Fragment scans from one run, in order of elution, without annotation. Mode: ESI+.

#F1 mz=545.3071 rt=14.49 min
45.0326; 68
55.0535; 19
57.0691; 65
58.0643; 6
59.0598; 50
65.0380; 7
67.0535; 10
69.0692; 13
71.0850; 39
73.0642; 55
77.0378; 11
79.0534; 5
81.0692; 12
83.0850; 9
85.1005; 14
87.0435; 7
89.0591; 100
91.0539; 5
93.0690; 5
95.0849; 22
109.1005; 9
119.0851; 5
123.1161; 5
133.0854; 44
149.0227; 40
177.1114; 8
335.1145; 7
441.2964; 6

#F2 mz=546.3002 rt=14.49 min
57.0691; 69
59.0598; 90
65.0380; 14
71.0851; 100
73.0642; 78
77.0377; 11
81.0692; 9
83.0851; 10
85.1007; 50
89.0592; 29
93.0326; 9
95.0848; 15
109.1005; 10
133.0854; 39
145.1218; 34
149.0228; 80
177.1113; 20
283.1743; 17
327.2008; 29
327.2523; 23
341.2314; 17
371.2267; 24
415.2531; 23
441.2967; 38
442.2998; 10
455.3123; 9
459.2789; 20
503.3050; 11

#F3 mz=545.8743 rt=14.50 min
45.0326; 66
55.0535; 20
57.0691; 69
58.0644; 5
59.0597; 52
65.0379; 7
67.0535; 10
69.0692; 13
71.0851; 41
73.0463; 10
73.0642; 53
77.0378; 12
81.0693; 14
83.0850; 9
85.1005; 15
87.0436; 8
89.0591; 100
93.0691; 6
95.0850; 22
107.0851; 5
109.1005; 9
119.0851; 5
123.1161; 5
133.0855; 44
149.0228; 44
177.1113; 9
335.1143; 7
441.2966; 7

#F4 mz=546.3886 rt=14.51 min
57.0691; 69
59.0598; 87
65.0380; 14
71.0851; 100
73.0643; 58
77.0378; 11
83.0851; 10
85.1007; 50
89.0592; 25
93.0328; 9
95.0848; 15
109.1005; 8
133.0855; 30
145.1217; 26
149.0228; 75
177.1113; 18
283.1742; 12
327.2007; 26
327.2523; 19
341.2312; 12
371.1001; 11
371.2268; 23
415.2530; 18
441.2968; 37
442.2995; 10
455.3126; 10
459.2789; 16
503.3047; 11

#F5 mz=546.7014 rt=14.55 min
57.0691; 60
59.0598; 65
60.0436; 9
65.0380; 13
71.0850; 100
77.0378; 10
81.0692; 8
83.0850; 8
85.1007; 49
89.0591; 21
93.0327; 9
95.0848; 10
97.1008; 7
109.1003; 7
133.0855; 18
149.0227; 73
177.1114; 11
256.2630; 21
283.2632; 7
327.2003; 8
355.0690; 11
371.1001; 17
371.2264; 14
415.2526; 14
441.2969; 36
442.3000; 10
455.3124; 8
459.2787; 10

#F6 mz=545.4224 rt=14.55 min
45.0326; 60
55.0534; 20
57.0690; 100
58.0643; 7
59.0597; 65
65.0379; 12
67.0534; 13
69.0692; 18
71.0850; 73
73.0463; 27
73.0639; 10
77.0378; 16
79.0533; 7
81.0693; 19
83.0850; 12
85.1005; 25
87.0435; 10
89.0591; 98
91.0538; 8
93.0690; 8
95.0848; 23
97.1008; 8
109.1003; 12
133.0855; 47
149.0226; 71
177.1113; 10
266.9982; 8
441.2965; 14

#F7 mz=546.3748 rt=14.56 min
57.0691; 63
59.0598; 59
60.0436; 12
65.0379; 14
71.0850; 100
77.0378; 9
83.0850; 9
85.1007; 53
89.0591; 17
93.0327; 9
95.0848; 9
97.1007; 7
109.1004; 7
121.0278; 8
133.0854; 14
149.0226; 78
177.1111; 9
256.2629; 34
283.2625; 7
355.0687; 7
371.0998; 10
371.2261; 8
413.2649; 7
415.2524; 11
441.2968; 34
442.2999; 9
455.3122; 8
459.2787; 9

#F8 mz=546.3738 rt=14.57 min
57.0690; 69
59.0598; 56
60.0435; 12
65.0380; 15
69.0693; 6
71.0850; 100
77.0378; 10
83.0850; 7
85.1007; 50
89.0592; 16
93.0328; 12
95.0847; 9
97.1009; 7
109.1003; 6
121.0279; 9
133.0854; 12
149.0227; 87
150.0258; 6
177.1113; 7
256.2631; 35
257.2657; 7
283.2625; 7
413.2651; 12
415.2529; 8
441.2968; 35
442.2997; 10
455.3123; 8
459.2787; 8

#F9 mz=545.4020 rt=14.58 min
45.0326; 40
55.0535; 17
57.0690; 100
58.0643; 6
59.0597; 56
60.0436; 8
65.0379; 14
67.0535; 11
69.0692; 17
71.0851; 72
73.0462; 9
77.0379; 19
81.0692; 16
83.0850; 12
85.1005; 24
87.0435; 8
89.0592; 70
91.0538; 7
93.0692; 7
95.0850; 20
97.1007; 7
107.0851; 7
109.1005; 11
133.0857; 32
149.0227; 85
150.0258; 6
177.1113; 8
441.2964; 12

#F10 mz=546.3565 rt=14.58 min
57.0690; 58
59.0598; 43
60.0435; 7
65.0380; 19
71.0851; 84
77.0378; 11
81.0693; 5
83.0850; 5
85.1008; 40
89.0593; 11
93.0328; 14
95.0848; 6
97.1008; 5
109.1003; 5
121.0280; 10
133.0855; 8
135.0434; 5
149.0227; 100
150.0259; 7
163.0381; 6
167.0331; 6
177.1114; 5
256.2630; 22
413.2653; 17
441.2971; 28
442.2999; 7
455.3123; 6
459.2789; 4

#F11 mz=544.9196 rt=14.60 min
45.0326; 14
51.0220; 7
55.0535; 7
57.0691; 53
59.0597; 25
65.0380; 18
67.0534; 4
69.0692; 6
71.0851; 37
77.0380; 17
81.0693; 7
83.0851; 5
85.1005; 10
89.0592; 23
92.0250; 8
95.0849; 8
109.1005; 4
133.0857; 11
149.0228; 100
150.0258; 7
413.2656; 13
441.2965; 6

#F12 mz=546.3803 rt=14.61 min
57.0690; 26
59.0598; 15
65.0380; 23
71.0850; 36
77.0379; 12
85.1006; 12
93.0329; 16
121.0280; 11
133.0278; 5
135.0433; 6
149.0229; 100
150.0261; 7
163.0382; 7
167.0331; 7
413.2651; 26
414.2686; 6
441.2967; 9

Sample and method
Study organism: Water
Study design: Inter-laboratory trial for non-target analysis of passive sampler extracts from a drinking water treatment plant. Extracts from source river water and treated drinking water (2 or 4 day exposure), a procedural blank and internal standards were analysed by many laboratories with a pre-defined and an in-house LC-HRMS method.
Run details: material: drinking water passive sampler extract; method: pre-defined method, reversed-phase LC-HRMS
